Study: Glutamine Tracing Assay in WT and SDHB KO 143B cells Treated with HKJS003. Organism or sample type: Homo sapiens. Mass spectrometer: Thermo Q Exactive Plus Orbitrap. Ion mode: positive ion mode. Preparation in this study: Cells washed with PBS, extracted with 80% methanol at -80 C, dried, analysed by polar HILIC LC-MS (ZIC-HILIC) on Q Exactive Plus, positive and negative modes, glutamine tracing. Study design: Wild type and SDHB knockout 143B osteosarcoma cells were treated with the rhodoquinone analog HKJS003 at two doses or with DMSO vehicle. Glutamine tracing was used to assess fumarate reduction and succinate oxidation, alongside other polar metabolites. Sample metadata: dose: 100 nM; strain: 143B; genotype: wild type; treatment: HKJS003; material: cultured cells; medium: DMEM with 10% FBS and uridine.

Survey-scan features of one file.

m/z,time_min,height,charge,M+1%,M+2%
832.585,1.99,1.9e6,1,52,-
834.600,1.99,1.4e6,1,46,-
744.554,1.99,7.8e5,1,47,-
808.585,2.02,3.8e6,1,48,-
806.569,2.02,2.0e6,1,51,-
766.574,2.02,8.5e5,1,50,-
820.621,2.02,6.4e5,1,53,-
784.585,2.04,4.7e6,1,47,-
782.570,2.04,3.3e6,1,44,-
768.589,2.04,3.1e6,1,46,-
810.600,2.04,2.3e6,1,50,-
792.589,2.04,1.6e6,1,51,-
770.604,2.04,1.5e6,1,43,-
376.259,2.04,1.2e6,1,23,-
756.554,2.04,1.1e6,1,46,-
780.554,2.04,8.5e5,1,54,-
836.615,2.04,7.1e5,1,56,-
736.568,2.04,6.3e5,1,39,83
774.599,2.04,5.8e5,1,44,-
760.585,2.07,1.8e7,1,47,19
786.601,2.07,1.3e7,1,50,21
732.554,2.07,1.2e7,1,44,20
758.570,2.07,9.8e6,1,47,-
746.606,2.07,4.9e6,1,51,14
718.575,2.07,3.7e6,1,44,19
744.591,2.07,2.7e6,1,49,-
393.286,2.07,2.4e6,1,21,-
706.539,2.07,2.2e6,1,40,22
794.605,2.07,2.1e6,1,51,-
730.539,2.07,1.6e6,1,42,-
772.621,2.07,1.5e6,1,45,-
746.569,2.07,1.5e6,1,49,17
704.523,2.07,1.5e6,1,40,-
796.620,2.07,1.3e6,1,51,-
772.585,2.07,1.2e6,1,51,-
536.166,2.07,1.1e6,1,52,31
764.598,2.07,9.6e5,1,39,56
84.509,2.07,8.9e5,1,7,-
692.559,2.07,8.9e5,1,48,13
716.559,2.07,7.2e5,1,54,-
678.507,2.07,6.6e5,1,49,17
87.400,2.07,6.2e5,-,-,-
81.395,2.07,5.9e5,-,-,-
718.539,2.07,5.7e5,1,41,-
610.184,2.09,1.1e6,1,58,37
184.073,2.09,6.1e5,-,-,-
431.095,2.11,1.4e6,1,25,-
701.559,2.16,6.1e5,1,41,-
703.575,2.19,3.0e6,1,43,18
331.205,2.21,2.0e6,1,19,5
774.636,2.21,6.5e5,1,49,-
684.203,2.21,6.1e5,1,70,46
335.106,2.26,1.7e7,1,17,4
160.043,2.26,1.6e7,1,7,4
380.164,2.26,1.3e7,1,19,4
176.071,2.26,9.0e6,1,11,-
522.356,2.26,1.8e6,1,30,-
114.038,2.26,1.4e6,1,5,-
524.372,2.26,1.0e6,1,33,10
357.088,2.26,8.2e5,1,20,-
352.132,2.28,6.4e5,-,-,-
496.340,2.31,2.4e6,1,27,9
482.361,2.33,1.1e6,1,25,7
74.097,2.35,6.1e6,-,-,-
273.091,2.35,3.8e6,1,21,-
309.127,2.35,1.8e6,1,14,-
300.290,2.35,1.4e6,1,20,-
282.279,2.35,6.5e5,1,18,-
226.180,2.38,5.9e5,-,-,-
343.296,2.43,9.2e5,1,19,-
74.097,2.48,6.2e6,-,-,-
176.074,2.50,7.8e5,-,-,-
239.149,2.52,9.8e5,-,-,-
568.298,2.55,6.7e6,1,38,9
171.113,2.57,1.7e6,-,-,-
195.123,2.57,5.4e5,1,9,-
118.087,2.60,6.8e6,-,-,-
74.097,2.62,6.7e6,-,-,-
104.107,2.62,1.3e6,-,-,-
86.097,2.62,8.2e5,-,-,-
113.108,2.62,6.4e5,-,-,-
131.163,2.67,7.2e5,-,-,-
114.092,2.69,6.1e5,1,6,-
104.107,2.72,1.5e6,-,-,-
114.067,2.72,6.7e5,-,-,-
160.076,2.74,1.0e7,1,10,1
74.097,2.77,6.6e6,-,-,-
88.076,2.77,3.2e6,-,-,-
246.076,2.84,6.3e5,1,15,-
74.097,2.91,6.7e6,-,-,-
104.107,2.96,9.7e5,-,-,-
298.097,3.08,3.6e6,1,9,9
181.108,3.13,5.9e5,1,8,-
79.022,3.15,1.5e6,-,-,-
174.055,3.15,1.3e6,1,11,-
79.022,3.23,5.5e6,-,-,-
104.107,3.23,1.1e6,1,6,-
131.163,3.23,8.2e5,-,-,-
279.091,3.23,7.3e5,1,16,5
123.056,3.32,1.5e7,1,7,-
79.022,3.35,5.3e6,1,3,6
167.093,3.42,1.4e7,1,7,-
158.154,3.42,3.0e6,-,-,-
104.107,3.42,9.9e5,-,-,-
148.043,3.42,5.6e5,1,7,5
118.087,3.44,6.3e6,-,-,-
171.113,3.47,1.4e6,-,-,-
131.163,3.49,7.4e5,-,-,-
74.097,3.52,6.7e6,-,-,-
263.096,3.52,7.3e5,1,18,5
456.126,3.54,1.6e6,1,20,9
178.123,3.57,1.4e7,1,11,-
104.107,3.59,4.1e6,1,6,-
90.092,3.59,5.4e5,-,-,-
88.076,3.61,3.2e6,-,-,-
74.097,3.69,6.7e6,-,-,-
158.154,3.86,3.1e6,-,-,-
170.081,3.88,5.1e7,1,8,-
152.071,3.88,6.5e6,1,8,-
271.075,3.88,3.3e6,1,12,5
134.060,3.88,1.2e6,1,8,-
150.055,3.88,8.3e5,-,-,-
168.066,3.95,1.2e6,1,9,23
150.055,3.95,1.1e6,1,9,-
150.113,4.00,7.3e5,-,-,-
74.097,4.03,6.1e6,-,-,-
232.154,4.10,5.1e6,1,13,-
234.161,4.10,4.0e6,1,11,-
236.168,4.12,1.3e6,1,8,-
114.067,4.15,7.0e5,-,-,-
104.107,4.17,1.4e6,-,-,-
136.062,4.17,7.1e5,-,-,-
74.097,4.22,6.1e6,-,-,-
335.106,4.24,7.2e5,-,-,-
268.104,4.27,9.4e5,1,13,7
222.116,4.36,4.9e6,1,10,4
244.098,4.39,7.0e5,1,11,6
104.071,4.39,5.5e5,-,-,-
171.113,4.44,1.7e6,-,-,-
114.067,4.46,8.2e5,-,-,-
220.118,4.51,9.0e7,1,10,-
242.100,4.51,1.2e7,1,10,-
90.056,4.51,6.0e5,-,-,-
113.108,4.53,5.9e5,-,-,-
83.061,4.53,5.9e5,-,-,-
170.081,4.56,2.2e6,1,11,-
461.211,4.56,5.5e5,1,23,-
74.097,4.58,7.2e6,-,-,-
136.062,4.58,2.3e6,1,6,9
202.108,4.60,2.7e6,-,-,-
184.097,4.60,1.2e6,-,-,-
222.122,4.60,8.8e5,1,11,-
152.071,4.60,6.0e5,1,10,-
120.081,4.63,7.0e5,-,-,-
137.046,4.65,7.4e5,-,-,-
198.087,4.68,2.9e6,1,10,-
353.117,4.68,9.8e5,1,18,-
115.070,4.70,2.1e6,-,-,-
136.048,4.75,1.2e6,1,7,5
227.125,4.75,9.6e5,1,11,-
118.065,4.75,9.0e5,-,-,-
103.055,4.75,8.7e5,-,-,-
154.990,4.75,7.9e5,-,-,-
115.064,4.75,6.1e5,-,-,-
114.067,4.77,5.5e7,1,4,-
218.139,4.82,2.4e6,1,10,-
137.046,4.82,1.0e6,-,-,-
120.076,4.82,5.4e5,-,-,-
166.079,4.84,9.3e5,-,-,-
131.049,4.87,1.3e6,1,10,-
91.055,4.87,6.1e5,-,-,-
83.061,4.87,5.6e5,-,-,-
144.081,4.89,3.8e6,1,13,-
166.086,4.91,1.7e8,1,10,-
120.081,4.91,1.2e8,1,0,-
121.084,4.91,1.1e7,1,4,-
103.055,4.91,7.9e6,1,8,-
118.065,4.91,3.7e6,1,8,7
149.060,4.91,1.8e6,1,10,-
190.086,4.91,1.4e6,1,17,-
107.050,4.91,1.1e6,1,7,-
207.113,4.91,1.0e6,1,13,-
250.051,4.91,8.8e5,1,9,-
104.071,4.91,7.5e5,-,-,-
86.061,4.91,6.9e5,-,-,-
234.077,4.94,4.0e6,1,9,5
167.083,4.94,8.5e5,1,15,-
210.050,4.96,9.9e5,1,10,-
158.118,4.96,5.7e5,-,-,-
121.078,4.96,5.6e5,1,14,-
171.113,4.98,2.5e6,-,-,-
88.076,5.01,3.5e6,-,-,-
141.066,5.03,9.3e5,-,-,-
139.098,5.08,2.0e6,1,7,-
74.097,5.10,7.1e6,-,-,-
114.067,5.10,1.5e6,-,-,-
129.103,5.10,6.2e5,1,6,-
113.048,5.18,6.4e5,-,-,-
86.097,5.20,1.9e6,1,10,-
112.051,5.23,3.4e6,1,5,3
133.105,5.23,7.2e5,-,-,-
87.094,5.30,1.8e6,-,-,-
209.092,5.34,1.4e6,1,14,-
228.098,5.34,8.7e5,1,10,-
124.087,5.34,7.6e5,-,-,-
176.066,5.37,6.3e5,1,8,-
132.106,5.39,6.9e5,-,-,-
86.097,5.42,4.1e7,-,-,-
133.105,5.42,8.0e6,1,7,-
87.094,5.42,4.7e6,-,-,-
132.097,5.42,9.5e5,-,-,-
221.092,5.42,7.9e5,1,16,-
132.097,5.42,7.8e5,-,-,-
124.087,5.44,1.2e6,1,8,-
146.165,5.44,7.0e5,-,-,-
168.077,5.46,7.8e5,1,10,-
74.097,5.51,7.7e6,-,-,-
101.108,5.51,6.1e5,-,-,-
168.090,5.56,4.9e6,1,1,-
248.090,5.58,6.1e6,1,4,1
136.064,5.58,2.7e6,-,-,-
89.055,5.58,1.4e6,-,-,-
190.074,5.58,9.9e5,-,-,-
264.064,5.58,9.0e5,-,-,-
152.057,5.58,7.6e5,-,-,-
226.108,5.61,1.2e7,1,3,1
208.085,5.61,6.3e5,-,-,-
204.123,5.63,2.4e7,1,10,6
87.100,5.63,3.0e6,-,-,-
86.097,5.65,6.5e7,1,6,-
136.064,5.65,2.5e6,-,-,-
104.053,5.68,1.9e6,-,-,-
137.046,5.68,9.2e5,-,-,-
132.102,5.70,1.3e8,1,7,1
123.056,5.70,8.4e5,-,-,-
130.087,5.70,6.2e5,-,-,-
86.097,5.73,6.8e7,1,5,1
133.099,5.73,1.7e7,1,7,-
87.094,5.73,9.4e6,1,6,-
87.100,5.73,4.0e6,1,2,-
141.066,5.73,1.6e6,1,7,-
173.129,5.73,1.1e6,-,-,-
291.070,5.73,6.6e5,-,-,-
104.107,5.77,1.7e6,-,-,-
102.055,5.77,9.0e5,-,-,-
146.060,5.77,7.4e5,1,13,-
118.087,5.80,9.0e7,1,0,-
119.090,5.80,5.1e6,1,7,1
150.059,5.82,5.7e7,1,0,5
133.032,5.82,2.0e7,1,5,4
104.053,5.82,5.2e6,1,5,5
151.062,5.82,3.1e6,1,2,5
87.027,5.82,7.0e5,-,-,-
194.022,5.82,5.6e5,-,-,-
159.092,5.82,5.5e5,-,-,-
188.071,5.84,1.9e7,1,12,-
133.106,5.84,3.2e6,-,-,-
151.055,5.84,9.6e5,-,-,-
227.079,5.84,6.5e5,1,13,-
205.097,5.87,1.8e7,1,12,-
131.163,5.87,9.9e5,1,6,-
146.060,5.87,8.8e5,1,11,-
113.108,5.87,8.0e5,-,-,-
249.061,5.87,7.0e5,-,-,-
74.097,5.89,9.0e6,-,-,-
196.098,5.89,1.9e6,1,3,20
146.165,5.89,8.5e5,-,-,-
218.080,5.92,9.2e5,-,-,-
158.154,5.99,2.2e6,-,-,-
139.050,6.01,2.8e6,1,7,-
74.097,6.04,1.0e7,-,-,-
88.076,6.04,3.7e6,-,-,-
114.067,6.06,8.5e5,-,-,-
111.092,6.08,7.1e5,-,-,-
244.093,6.13,6.4e5,1,10,-
112.051,6.16,1.5e6,1,5,-
266.075,6.16,7.3e5,1,9,-
282.120,6.18,8.5e5,1,12,-
158.154,6.21,2.2e6,-,-,-
123.041,6.21,8.8e5,-,-,-
74.097,6.23,1.1e7,-,-,-
128.954,6.28,6.6e5,-,-,-
136.062,6.28,5.9e5,-,-,-
104.107,6.30,7.5e5,-,-,-
72.081,6.33,2.1e6,-,-,-
74.097,6.37,1.2e7,1,5,-
72.081,6.37,8.9e6,-,-,-
130.087,6.37,6.7e5,-,-,-
148.097,6.37,5.8e5,1,8,-
104.071,6.42,1.6e6,1,6,-
203.139,6.42,9.6e5,1,10,-
244.079,6.42,6.6e5,-,-,-
119.084,6.45,3.1e6,-,-,-
86.097,6.49,1.3e6,-,-,-
162.050,6.49,9.5e5,-,-,-
159.113,6.49,6.8e5,1,11,-
118.087,6.52,8.2e7,1,6,-
72.081,6.52,2.9e7,1,4,-
74.097,6.52,1.1e7,-,-,-
119.084,6.52,3.9e6,-,-,-
171.113,6.52,1.9e6,-,-,-
113.108,6.52,1.8e6,-,-,-
73.078,6.52,1.7e6,-,-,-
130.086,6.52,1.6e6,1,7,-
73.085,6.52,1.4e6,-,-,-
111.092,6.52,8.1e5,-,-,-
74.097,6.57,1.1e7,-,-,-
130.087,6.59,1.1e6,-,-,-
90.092,6.59,7.6e5,1,6,-
117.068,6.59,5.3e5,-,-,-
104.107,6.61,8.7e5,-,-,-
306.081,6.61,7.7e5,1,12,-
74.079,6.64,1.2e6,-,-,-
119.081,6.64,1.0e6,-,-,-
75.076,6.66,1.1e6,-,-,-
120.078,6.69,1.2e6,-,-,-
74.097,6.71,1.2e7,-,-,-
70.066,6.71,3.9e6,-,-,-
74.079,6.71,2.9e6,-,-,-
119.084,6.71,7.4e5,-,-,-
91.055,6.71,6.1e5,-,-,-
116.066,6.71,5.3e5,-,-,-
121.082,6.73,1.0e6,-,-,-
119.075,6.73,5.7e5,-,-,-
119.049,6.78,1.7e6,1,12,4
157.097,6.78,6.4e5,-,-,-
194.118,6.78,6.1e5,-,-,-
116.071,6.81,1.2e8,1,6,1
121.088,6.81,5.0e7,1,0,-
122.085,6.81,3.4e7,-,-,-
117.068,6.81,8.5e6,1,8,8
70.066,6.81,5.4e6,1,8,5
74.079,6.81,4.1e6,-,-,-
75.076,6.81,3.3e6,-,-,-
120.084,6.81,2.2e6,-,-,-
120.078,6.81,2.2e6,1,11,11
111.092,6.81,1.1e6,-,-,-
71.063,6.81,6.3e5,-,-,-
136.076,6.83,1.1e7,1,1,-
165.055,6.83,1.0e7,1,10,-
170.093,6.83,7.3e6,1,8,1
123.044,6.83,4.1e6,1,8,-
147.044,6.83,2.0e6,1,10,-
91.055,6.83,1.3e6,1,7,-
137.079,6.83,9.3e5,-,-,-
189.124,6.83,5.9e5,-,-,-
182.081,6.85,4.1e7,1,10,1
234.077,6.85,3.0e6,1,8,5
119.049,6.85,2.3e6,1,9,-
226.045,6.85,1.8e6,1,11,-
250.051,6.85,1.4e6,1,9,9
158.093,6.85,6.1e5,-,-,-
95.050,6.85,6.0e5,-,-,-
111.092,6.88,1.0e6,-,-,-
128.071,6.90,9.3e5,-,-,-
100.113,6.90,6.2e5,-,-,-
241.155,6.90,5.9e5,1,14,-
74.097,6.92,1.4e7,1,5,-
130.159,6.92,8.2e6,-,-,-
88.076,6.92,3.8e6,-,-,-
119.049,6.92,1.8e6,-,-,-
123.041,6.95,8.6e5,1,16,-
74.097,6.97,1.3e7,1,5,-
132.102,6.97,1.9e6,-,-,-
111.092,7.00,1.0e6,-,-,-
104.107,7.00,6.5e5,-,-,-
128.071,7.02,2.3e6,1,7,-
146.165,7.02,1.3e6,1,9,-
128.954,7.05,5.3e5,-,-,-
123.041,7.09,1.0e6,-,-,-
146.165,7.14,1.3e6,-,-,-
132.102,7.17,1.5e6,-,-,-
104.107,7.17,7.7e5,-,-,-
162.113,7.19,3.8e7,1,7,1
158.154,7.19,2.0e6,-,-,-
111.092,7.19,1.1e6,-,-,-
146.118,7.21,4.6e6,1,8,-
173.092,7.21,7.8e5,1,9,-
160.133,7.24,1.1e6,1,9,3
144.102,7.26,7.2e5,1,6,-
136.062,7.26,5.6e5,-,-,-
175.108,7.29,1.7e6,1,8,-
146.165,7.29,9.5e5,-,-,-
74.097,7.31,1.3e7,1,5,-
166.053,7.31,6.2e6,1,6,5
188.035,7.31,1.2e6,1,5,6
149.027,7.33,6.4e5,1,7,-
269.040,7.38,7.8e5,1,8,-
74.097,7.43,1.2e7,-,-,-
247.058,7.43,2.7e6,1,7,2
168.077,7.43,9.3e5,1,8,-
104.107,7.43,5.9e5,-,-,-
75.101,7.55,6.4e5,-,-,-
713.067,7.62,1.8e6,1,6,85
711.070,7.62,1.5e6,1,8,-
717.061,7.62,8.8e5,1,6,41
709.073,7.62,8.0e5,1,6,-
444.057,7.62,7.8e5,-,-,-
340.047,7.62,7.6e5,-,-,-
338.050,7.65,1.0e6,-,-,-
